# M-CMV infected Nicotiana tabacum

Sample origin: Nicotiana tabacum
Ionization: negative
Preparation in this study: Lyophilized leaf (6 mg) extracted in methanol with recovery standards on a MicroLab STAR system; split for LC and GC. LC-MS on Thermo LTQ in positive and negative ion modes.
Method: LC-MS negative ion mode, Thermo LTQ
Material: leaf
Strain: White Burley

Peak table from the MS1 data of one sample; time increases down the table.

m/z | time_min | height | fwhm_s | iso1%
537.2 | 4.72 | 7.5e2 | 7 | -
646.4 | 4.72 | 7.2e2 | 7 | -
240.1 | 4.72 | 5.9e2 | 10 | -
637.2 | 4.72 | 5.4e2 | 5 | -
524.9 | 4.72 | 2.2e3 | 3 | -
220.6 | 4.72 | 1.6e3 | 3 | -
591.4 | 4.72 | 1.3e3 | 3 | -
417.2 | 4.72 | 1.2e3 | 6 | 42
349.1 | 4.72 | 1.1e3 | 7 | -
607.3 | 4.72 | 6.9e2 | 4 | -
779.3 | 4.72 | 5.7e2 | 7 | -
714.4 | 4.73 | 4.3e3 | 3 | -
671.2 | 4.73 | 2.3e3 | 2 | 37
737.2 | 4.73 | 2.0e3 | 3 | 55
212.2 | 4.73 | 1.1e3 | 13 | -
500.7 | 4.73 | 7.0e2 | 4 | -
476.4 | 4.73 | 6.7e2 | 3 | -
606.9 | 4.73 | 6.5e2 | 8 | -
599.3 | 4.73 | 6.4e2 | 4 | -
477.3 | 4.73 | 6.1e2 | 10 | -
581.7 | 4.73 | 6.0e2 | 4 | -
341.3 | 4.74 | 2.3e3 | 5 | -
472.8 | 4.74 | 1.2e3 | 5 | -
314.8 | 4.74 | 9.1e2 | 3 | -
629.3 | 4.74 | 8.6e2 | 5 | -
651.8 | 4.74 | 7.1e2 | 5 | -
419.2 | 4.74 | 6.5e2 | 7 | -
452.9 | 4.74 | 6.3e2 | 2 | -
652.6 | 4.74 | 6.2e2 | 7 | -
849.3 | 4.74 | 5.4e2 | 5 | -
270.3 | 4.75 | 3.6e3 | 2 | -
567.3 | 4.75 | 1.8e3 | 2 | -
610.3 | 4.75 | 1.2e3 | 2 | -
413.1 | 4.75 | 1.0e3 | 3 | -
630.5 | 4.75 | 8.5e2 | 5 | -
391.0 | 4.75 | 7.1e2 | 7 | -
631.4 | 4.75 | 6.6e2 | 8 | -
657.3 | 4.75 | 6.3e2 | 9 | -
870.3 | 4.75 | 5.9e2 | 11 | -
509.3 | 4.75 | 5.7e2 | 13 | -
329.2 | 4.76 | 5.2e3 | 2 | 22
395.3 | 4.76 | 4.3e3 | 2 | -
609.3 | 4.76 | 1.5e3 | 3 | -
568.3 | 4.76 | 1.2e3 | 5 | -
602.7 | 4.76 | 1.2e3 | 3 | -
399.1 | 4.76 | 1.1e3 | 3 | -
480.2 | 4.76 | 1.0e3 | 5 | -
397.3 | 4.76 | 8.6e2 | 5 | -
619.6 | 4.76 | 7.2e2 | 3 | -
786.0 | 4.76 | 6.5e2 | 4 | -
507.1 | 4.76 | 6.3e2 | 6 | -
625.5 | 4.76 | 5.7e2 | 15 | -
803.9 | 4.76 | 5.7e2 | 3 | -
713.4 | 4.76 | 5.3e2 | 10 | -
305.1 | 4.77 | 5.2e3 | 2 | 23
479.3 | 4.77 | 8.3e2 | 12 | -
670.2 | 4.77 | 5.8e2 | 6 | -
635.3 | 4.77 | 5.6e2 | 12 | -
416.2 | 4.77 | 5.5e2 | 4 | -
712.3 | 4.77 | 5.5e2 | 5 | -
571.4 | 4.77 | 5.3e2 | 3 | -
317.3 | 4.77 | 1.2e3 | 2 | -
370.9 | 4.77 | 1.1e3 | 5 | -
736.9 | 4.77 | 6.8e2 | 7 | -
518.6 | 4.77 | 5.5e2 | 11 | -
315.2 | 4.78 | 1.7e3 | 4 | -
286.4 | 4.78 | 6.8e2 | 7 | -
615.2 | 4.78 | 6.1e2 | 16 | -
754.5 | 4.79 | 7.0e2 | 3 | -
697.4 | 4.79 | 5.8e2 | 12 | -
470.8 | 4.79 | 5.8e2 | 4 | -
618.4 | 4.79 | 5.4e2 | 7 | -
423.3 | 4.80 | 2.0e3 | 2 | -
709.5 | 4.80 | 1.4e3 | 2 | 52
356.5 | 4.80 | 1.2e3 | 3 | -
272.4 | 4.80 | 8.4e2 | 10 | -
633.2 | 4.80 | 6.6e2 | 3 | -
690.1 | 4.80 | 6.1e2 | 5 | -
667.4 | 4.80 | 5.8e2 | 11 | -
583.5 | 4.80 | 5.4e2 | 9 | -
561.3 | 4.81 | 1.8e3 | 3 | 55
548.8 | 4.81 | 1.2e3 | 2 | -
526.5 | 4.81 | 9.9e2 | 2 | -
695.3 | 4.81 | 8.4e2 | 2 | -
699.4 | 4.81 | 7.8e2 | 5 | -
340.5 | 4.81 | 6.5e2 | 12 | -
730.5 | 4.81 | 6.0e2 | 11 | -
952.6 | 4.81 | 3.3e3 | 2 | -
672.5 | 4.81 | 1.3e3 | 5 | -
485.0 | 4.81 | 6.4e2 | 8 | -
718.9 | 4.81 | 6.1e2 | 2 | -
575.4 | 4.82 | 2.8e3 | 2 | 45
343.2 | 4.82 | 1.5e3 | 4 | -
396.2 | 4.82 | 1.1e3 | 3 | -
568.5 | 4.82 | 8.6e2 | 10 | -
344.3 | 4.82 | 7.5e2 | 4 | -
559.4 | 4.82 | 7.2e2 | 9 | -
716.4 | 4.82 | 5.5e2 | 3 | -
416.5 | 4.82 | 5.4e2 | 7 | -
469.3 | 4.83 | 8.7e2 | 3 | -
819.6 | 4.83 | 6.6e2 | 11 | -
510.3 | 4.83 | 6.3e2 | 4 | -
511.2 | 4.83 | 5.9e2 | 3 | -
933.2 | 4.83 | 5.5e2 | 4 | -
383.2 | 4.84 | 1.5e3 | 3 | -
387.1 | 4.84 | 1.0e3 | 7 | -
671.4 | 4.84 | 1.0e3 | 3 | -
706.9 | 4.84 | 8.0e2 | 5 | -
493.3 | 4.84 | 6.0e2 | 3 | -
402.2 | 4.84 | 5.7e2 | 3 | -
600.7 | 4.84 | 5.3e2 | 4 | -
599.3 | 4.84 | 5.3e2 | 2 | -
410.4 | 4.84 | 5.3e2 | 4 | -
299.3 | 4.85 | 2.9e3 | 2 | 23
228.9 | 4.85 | 2.8e3 | 53 | -
109.0 | 4.85 | 2.6e3 | 101 | -
111.1 | 4.85 | 1.6e3 | 4 | -
617.4 | 4.85 | 1.2e3 | 2 | -
204.3 | 4.85 | 9.0e2 | 3 | -
409.3 | 4.85 | 8.4e2 | 8 | -
517.3 | 4.85 | 7.3e2 | 24 | -
96.3 | 4.85 | 7.3e2 | 9 | -
440.5 | 4.85 | 6.9e2 | 4 | -
354.3 | 4.85 | 6.2e2 | 10 | -
810.8 | 4.85 | 5.5e2 | 5 | -
144.2 | 4.86 | 1.9e3 | 25 | -
645.5 | 4.86 | 1.9e3 | 3 | -
264.5 | 4.86 | 1.5e3 | 14 | -
142.4 | 4.86 | 7.8e2 | 3 | -
564.4 | 4.86 | 7.1e2 | 7 | -
566.5 | 4.86 | 6.7e2 | 6 | -
473.3 | 4.86 | 6.5e2 | 3 | -
304.5 | 4.86 | 5.6e2 | 9 | -
291.2 | 4.86 | 1.6e3 | 2 | -
282.4 | 4.86 | 1.0e3 | 8 | -
563.4 | 4.86 | 1.0e3 | 6 | -
465.4 | 4.86 | 6.6e2 | 8 | -
287.2 | 4.87 | 4.9e3 | 2 | -
584.3 | 4.87 | 5.3e2 | 6 | -
619.4 | 4.88 | 3.8e3 | 2 | 39
482.4 | 4.88 | 2.0e3 | 2 | -
521.4 | 4.88 | 1.9e3 | 3 | -
588.7 | 4.88 | 1.1e3 | 4 | -
694.6 | 4.88 | 7.9e2 | 2 | -
429.1 | 4.88 | 7.7e2 | 14 | -
529.3 | 4.88 | 5.7e2 | 4 | -
402.5 | 4.88 | 5.2e2 | 6 | -
197.2 | 4.89 | 4.2e3 | 2 | -
425.3 | 4.89 | 2.3e3 | 3 | -
160.4 | 4.89 | 2.1e3 | 4 | -
589.3 | 4.89 | 1.7e3 | 2 | 30
485.2 | 4.89 | 1.2e3 | 2 | 39
426.3 | 4.89 | 1.1e3 | 1 | -
789.3 | 4.89 | 8.4e2 | 4 | -
701.5 | 4.89 | 7.9e2 | 2 | -
790.4 | 4.89 | 7.7e2 | 6 | -
427.2 | 4.89 | 6.7e2 | 4 | -
753.3 | 4.89 | 5.8e2 | 21 | -
680.3 | 4.89 | 5.8e2 | 5 | -
414.5 | 4.89 | 5.4e2 | 9 | -
423.3 | 4.90 | 4.5e3 | 2 | 27
325.3 | 4.90 | 3.1e3 | 3 | 27
380.0 | 4.90 | 2.5e3 | 2 | -
88.1 | 4.90 | 2.1e3 | 37 | -
659.5 | 4.90 | 1.2e3 | 2 | -
376.3 | 4.90 | 9.8e2 | 8 | -
330.4 | 4.90 | 8.7e2 | 6 | -
520.7 | 4.90 | 7.9e2 | 7 | -
937.6 | 4.90 | 6.8e2 | 5 | -
379.3 | 4.90 | 5.4e2 | 5 | -
381.2 | 4.90 | 3.3e3 | 2 | -
382.1 | 4.90 | 2.1e3 | 2 | -
499.3 | 4.90 | 1.2e3 | 7 | -
719.1 | 4.90 | 8.4e2 | 2 | -
626.8 | 4.90 | 5.6e2 | 5 | -
540.6 | 4.90 | 5.4e2 | 6 | -
201.2 | 4.91 | 1.5e3 | 2 | -
697.4 | 4.91 | 7.6e2 | 5 | 66
743.5 | 4.91 | 6.5e2 | 12 | -
500.5 | 4.91 | 6.5e2 | 6 | -
498.5 | 4.91 | 6.3e2 | 3 | -
913.6 | 4.91 | 5.9e2 | 6 | -
667.5 | 4.92 | 3.7e3 | 2 | 40
607.3 | 4.92 | 1.7e3 | 2 | 40
689.4 | 4.92 | 8.5e2 | 5 | -
206.3 | 4.92 | 7.5e2 | 16 | -
443.3 | 4.92 | 6.5e2 | 4 | -
813.6 | 4.92 | 6.0e2 | 5 | 54
806.4 | 4.92 | 5.4e2 | 5 | -
656.8 | 4.92 | 5.4e2 | 5 | -
307.3 | 4.93 | 4.9e3 | 2 | -
759.4 | 4.93 | 4.1e3 | 2 | 57
801.4 | 4.93 | 2.1e3 | 2 | -
393.2 | 4.93 | 1.6e3 | 5 | -
361.3 | 4.93 | 1.6e3 | 2 | -
525.4 | 4.93 | 1.5e3 | 2 | -
649.5 | 4.93 | 9.9e2 | 4 | 66
781.7 | 4.93 | 9.0e2 | 6 | -
238.3 | 4.93 | 8.6e2 | 7 | -
628.4 | 4.93 | 8.1e2 | 8 | -
647.5 | 4.93 | 8.1e2 | 10 | 62
803.4 | 4.93 | 6.9e2 | 13 | -
405.2 | 4.93 | 6.1e2 | 10 | -
823.5 | 4.93 | 6.1e2 | 3 | -
665.4 | 4.93 | 6.1e2 | 8 | -
277.2 | 4.94 | 5.3e3 | 2 | -
435.3 | 4.94 | 3.7e3 | 2 | 28
321.2 | 4.94 | 1.7e3 | 3 | -
344.5 | 4.94 | 1.6e3 | 3 | -
420.3 | 4.94 | 1.3e3 | 3 | -
791.5 | 4.94 | 9.1e2 | 8 | -
566.3 | 4.94 | 6.0e2 | 6 | -
653.6 | 4.94 | 5.3e2 | 4 | -
715.2 | 4.95 | 2.9e3 | 4 | 41
551.2 | 4.95 | 1.7e3 | 3 | 33
539.4 | 4.95 | 6.3e2 | 13 | -
737.4 | 4.95 | 5.6e2 | 3 | -
211.2 | 4.95 | 2.1e3 | 3 | -
356.8 | 4.95 | 1.6e3 | 5 | -
411.4 | 4.95 | 1.4e3 | 2 | -
278.6 | 4.95 | 1.0e3 | 7 | -
687.2 | 4.95 | 1.0e3 | 12 | -
515.3 | 4.95 | 6.4e2 | 20 | -
744.5 | 4.95 | 6.3e2 | 5 | -
774.4 | 4.95 | 5.3e2 | 10 | -
437.3 | 4.96 | 2.9e3 | 2 | -
591.2 | 4.96 | 1.4e3 | 5 | -
461.3 | 4.96 | 9.9e2 | 3 | -
641.0 | 4.96 | 8.7e2 | 3 | -
369.2 | 4.96 | 7.8e2 | 8 | -
470.5 | 4.96 | 7.8e2 | 10 | -
108.1 | 4.96 | 6.2e2 | 15 | -
569.4 | 4.97 | 4.5e3 | 3 | 27
326.4 | 4.97 | 7.7e2 | 4 | -
749.2 | 4.97 | 5.6e2 | 5 | -
670.5 | 4.97 | 5.5e2 | 3 | -
474.4 | 4.98 | 6.2e2 | 4 | -
307.2 | 4.99 | 2.5e3 | 2 | -
236.2 | 4.99 | 2.1e3 | 2 | -
706.9 | 4.99 | 1.2e3 | 6 | -
595.3 | 4.99 | 1.1e3 | 2 | 38
497.4 | 4.99 | 8.1e2 | 3 | -
224.3 | 4.99 | 6.4e2 | 10 | -
465.3 | 4.99 | 1.6e3 | 2 | -
557.4 | 4.99 | 1.2e3 | 4 | -
721.4 | 4.99 | 8.6e2 | 2 | -
142.1 | 4.99 | 8.0e2 | 9 | -
787.5 | 4.99 | 6.6e2 | 7 | -
535.3 | 4.99 | 6.1e2 | 7 | -
651.4 | 4.99 | 5.9e2 | 8 | -
610.6 | 4.99 | 5.5e2 | 6 | -
330.7 | 5.00 | 1.5e3 | 3 | -
286.6 | 5.00 | 1.1e3 | 8 | -
244.1 | 5.00 | 7.5e2 | 11 | -
391.1 | 5.00 | 7.4e2 | 13 | -
693.4 | 5.00 | 6.7e2 | 6 | -
624.7 | 5.00 | 6.2e2 | 4 | -
788.5 | 5.00 | 5.7e2 | 4 | -
785.5 | 5.00 | 5.7e2 | 3 | -
868.5 | 5.00 | 5.3e2 | 4 | -
383.1 | 5.01 | 2.6e3 | 3 | -
228.3 | 5.01 | 1.6e3 | 14 | -
519.4 | 5.01 | 1.1e3 | 19 | -
930.1 | 5.01 | 9.0e2 | 2 | -
573.3 | 5.01 | 7.4e2 | 10 | -
705.4 | 5.01 | 7.1e2 | 11 | -
672.1 | 5.01 | 6.2e2 | 4 | -
711.1 | 5.01 | 6.0e2 | 3 | -
745.4 | 5.01 | 5.8e2 | 10 | -
899.7 | 5.01 | 5.7e2 | 4 | -
691.6 | 5.01 | 5.7e2 | 5 | -
730.5 | 5.01 | 5.6e2 | 5 | -
626.6 | 5.01 | 5.4e2 | 6 | -
588.5 | 5.01 | 5.4e2 | 3 | -
312.4 | 5.02 | 4.7e3 | 5 | -
424.3 | 5.02 | 1.5e3 | 2 | -
583.3 | 5.02 | 1.4e3 | 2 | -
400.4 | 5.02 | 1.3e3 | 8 | -
364.4 | 5.02 | 9.9e2 | 4 | -
261.3 | 5.02 | 7.7e2 | 3 | -
547.5 | 5.02 | 7.7e2 | 5 | -
654.6 | 5.02 | 6.6e2 | 10 | -
320.5 | 5.02 | 6.5e2 | 12 | -
250.2 | 5.03 | 5.1e3 | 3 | -
859.6 | 5.03 | 3.6e3 | 4 | -
816.5 | 5.03 | 1.4e3 | 2 | -
362.5 | 5.03 | 1.2e3 | 2 | -
464.4 | 5.03 | 8.3e2 | 6 | -
434.8 | 5.03 | 6.8e2 | 4 | -
710.3 | 5.03 | 6.0e2 | 3 | -
468.6 | 5.03 | 6.0e2 | 8 | -
703.4 | 5.03 | 5.7e2 | 3 | -
382.0 | 5.03 | 4.6e3 | 2 | -
379.3 | 5.03 | 4.0e3 | 2 | -
359.3 | 5.03 | 3.4e3 | 3 | -
405.2 | 5.03 | 2.2e3 | 3 | -
483.2 | 5.03 | 2.0e3 | 5 | -
96.4 | 5.03 | 1.4e3 | 4 | -
685.3 | 5.03 | 1.3e3 | 2 | 50
457.1 | 5.03 | 1.1e3 | 3 | -
426.5 | 5.03 | 9.9e2 | 4 | -
442.4 | 5.03 | 9.6e2 | 3 | -
273.4 | 5.03 | 9.4e2 | 4 | -
639.5 | 5.03 | 7.3e2 | 7 | -
222.2 | 5.03 | 7.0e2 | 34 | -
684.5 | 5.03 | 7.0e2 | 5 | -
672.5 | 5.03 | 6.1e2 | 4 | -
697.0 | 5.04 | 4.9e3 | 2 | 34
420.9 | 5.04 | 3.6e3 | 2 | -
428.9 | 5.04 | 3.4e3 | 3 | -
385.1 | 5.04 | 3.2e3 | 2 | -
707.4 | 5.04 | 3.2e3 | 2 | 35
235.2 | 5.04 | 2.6e3 | 2 | -
432.1 | 5.04 | 2.5e3 | 3 | 47
474.8 | 5.04 | 2.4e3 | 2 | -
413.1 | 5.04 | 2.4e3 | 2 | -
221.2 | 5.04 | 2.3e3 | 2 | -
428.2 | 5.04 | 2.3e3 | 2 | -
427.1 | 5.04 | 2.1e3 | 2 | -
445.3 | 5.04 | 1.9e3 | 3 | 36
443.2 | 5.04 | 1.9e3 | 2 | 25
306.7 | 5.04 | 1.6e3 | 3 | -
603.5 | 5.04 | 1.0e3 | 2 | -
675.3 | 5.04 | 1.0e3 | 2 | -
653.6 | 5.04 | 9.8e2 | 9 | -
541.4 | 5.04 | 8.4e2 | 6 | -
378.3 | 5.04 | 8.4e2 | 8 | -
779.2 | 5.04 | 7.9e2 | 6 | -
696.3 | 5.04 | 7.3e2 | 4 | -
856.4 | 5.04 | 7.3e2 | 4 | -
832.4 | 5.04 | 7.2e2 | 8 | -
852.6 | 5.04 | 7.2e2 | 2 | -
402.3 | 5.04 | 7.1e2 | 5 | -
694.5 | 5.04 | 6.9e2 | 5 | -
642.7 | 5.04 | 6.8e2 | 7 | -
718.5 | 5.04 | 5.3e2 | 4 | -
605.4 | 5.05 | 3.3e3 | 2 | 36
421.2 | 5.05 | 2.0e3 | 3 | -
651.5 | 5.05 | 1.6e3 | 7 | -
527.4 | 5.05 | 1.6e3 | 3 | -
655.5 | 5.05 | 8.4e2 | 7 | -
772.7 | 5.05 | 7.3e2 | 5 | -
562.6 | 5.05 | 6.1e2 | 11 | -
299.1 | 5.06 | 5.3e3 | 2 | 24
223.3 | 5.06 | 2.5e3 | 2 | -
287.3 | 5.06 | 2.3e3 | 3 | -
629.5 | 5.06 | 2.1e3 | 3 | 49
895.1 | 5.06 | 1.1e3 | 4 | -
561.5 | 5.06 | 1.0e3 | 3 | -
478.8 | 5.06 | 7.3e2 | 5 | -
641.5 | 5.06 | 7.3e2 | 5 | -
632.9 | 5.06 | 7.2e2 | 3 | -
796.6 | 5.06 | 6.8e2 | 3 | -
769.4 | 5.06 | 6.4e2 | 5 | -
643.6 | 5.06 | 6.2e2 | 6 | -
280.3 | 5.07 | 3.3e3 | 2 | -
523.3 | 5.07 | 2.7e3 | 2 | 33
411.3 | 5.07 | 1.5e3 | 5 | -
649.6 | 5.07 | 7.8e2 | 8 | -
782.9 | 5.07 | 7.7e2 | 6 | -
726.5 | 5.07 | 7.3e2 | 7 | -
663.4 | 5.07 | 6.4e2 | 13 | -
569.4 | 5.07 | 5.7e2 | 6 | -
409.1 | 5.07 | 3.0e3 | 2 | -
247.2 | 5.07 | 1.8e3 | 3 | -
551.2 | 5.07 | 1.7e3 | 4 | -
869.4 | 5.07 | 1.1e3 | 3 | -
613.4 | 5.07 | 8.6e2 | 3 | -
628.6 | 5.07 | 8.4e2 | 6 | -
712.9 | 5.07 | 7.3e2 | 6 | -
905.1 | 5.07 | 7.1e2 | 3 | -
593.1 | 5.08 | 4.0e3 | 3 | -
930.9 | 5.08 | 1.7e3 | 3 | -
482.4 | 5.08 | 1.7e3 | 4 | -
485.4 | 5.08 | 1.7e3 | 3 | -
469.4 | 5.08 | 1.3e3 | 3 | -
714.4 | 5.08 | 7.3e2 | 6 | -
86.1 | 5.08 | 7.1e2 | 3 | -
462.4 | 5.08 | 6.5e2 | 3 | -
512.5 | 5.08 | 6.2e2 | 3 | -
691.2 | 5.08 | 6.0e2 | 4 | -
778.4 | 5.08 | 5.9e2 | 6 | -
697.1 | 5.09 | 3.3e3 | 2 | 35
396.3 | 5.09 | 2.4e3 | 3 | -
340.5 | 5.09 | 1.5e3 | 14 | -
885.2 | 5.09 | 1.4e3 | 3 | -
711.4 | 5.09 | 1.1e3 | 3 | -
543.4 | 5.09 | 8.4e2 | 11 | -
723.6 | 5.09 | 8.0e2 | 9 | -
455.3 | 5.09 | 7.9e2 | 3 | -
591.4 | 5.09 | 7.7e2 | 4 | -
477.5 | 5.09 | 6.4e2 | 4 | -
434.5 | 5.09 | 6.1e2 | 5 | -
814.7 | 5.09 | 5.6e2 | 3 | -
791.5 | 5.10 | 3.7e3 | 3 | 49
592.8 | 5.10 | 2.0e3 | 4 | -
364.6 | 5.10 | 1.9e3 | 2 | -
440.5 | 5.10 | 1.6e3 | 3 | -
408.4 | 5.10 | 1.3e3 | 4 | -
514.5 | 5.10 | 1.1e3 | 3 | -
